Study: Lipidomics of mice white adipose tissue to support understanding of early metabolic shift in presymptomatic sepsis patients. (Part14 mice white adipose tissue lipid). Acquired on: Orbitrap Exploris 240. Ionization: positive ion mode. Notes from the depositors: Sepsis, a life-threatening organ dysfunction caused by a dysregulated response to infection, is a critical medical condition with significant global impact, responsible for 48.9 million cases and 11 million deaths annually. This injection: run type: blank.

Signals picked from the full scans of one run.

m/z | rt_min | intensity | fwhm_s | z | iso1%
617.385 | 14.66 | 4.9e4 | 12 | - | -
638.693 | 14.67 | 1.1e5 | 6 | 1 | 54
734.526 | 14.67 | 5.7e4 | 11 | - | -
565.603 | 14.68 | 8.6e4 | 6 | - | -
1498.467 | 14.68 | 6.9e4 | 3 | 1 | 101
847.619 | 14.68 | 6.3e4 | 16 | - | -
329.005 | 14.68 | 5.2e4 | 18 | - | -
224.063 | 14.68 | 5.0e4 | 6 | - | -
834.227 | 14.69 | 8.1e4 | 16 | - | -
643.151 | 14.69 | 6.1e4 | 16 | - | -
840.624 | 14.70 | 5.3e4 | 14 | - | -
687.507 | 14.71 | 5.8e4 | 25 | - | -
1043.773 | 14.71 | 4.8e4 | 10 | - | -
740.222 | 14.72 | 1.0e5 | 27 | - | -
801.586 | 14.72 | 5.8e4 | 9 | - | -
806.594 | 14.74 | 6.4e4 | 7 | - | -
587.869 | 14.74 | 5.4e4 | 8 | - | -
1146.338 | 14.75 | 5.0e4 | 7 | 1 | 83
847.292 | 14.76 | 1.5e5 | 4 | 1 | 79
846.293 | 14.77 | 1.6e5 | 5 | - | -
642.604 | 14.77 | 1.1e5 | 5 | 1 | 45
1013.749 | 14.77 | 5.3e4 | 9 | - | -
663.532 | 14.78 | 1.0e5 | 5 | - | -
739.887 | 14.78 | 7.7e4 | 44 | - | -
607.566 | 14.78 | 7.0e4 | 3 | - | -
710.519 | 14.78 | 5.9e4 | 23 | - | -
812.695 | 14.79 | 1.1e5 | 6 | 1 | 52
1278.335 | 14.79 | 6.3e4 | 3 | 1 | 115
856.636 | 14.79 | 6.2e4 | 17 | - | -
868.760 | 14.79 | 5.3e4 | 3 | - | -
978.761 | 14.79 | 5.0e4 | 5 | - | -
236.168 | 14.80 | 5.8e4 | 48 | - | -
817.276 | 14.81 | 6.9e4 | 3 | - | -
797.583 | 14.82 | 6.7e4 | 9 | - | -
701.860 | 14.82 | 5.6e4 | 39 | - | -
587.585 | 14.83 | 2.1e5 | 3 | 1 | 40
965.857 | 14.83 | 7.4e4 | 5 | - | -
753.560 | 14.83 | 6.3e4 | 14 | - | -
224.956 | 14.83 | 5.8e4 | 40 | - | -
620.531 | 14.83 | 5.3e4 | 17 | - | -
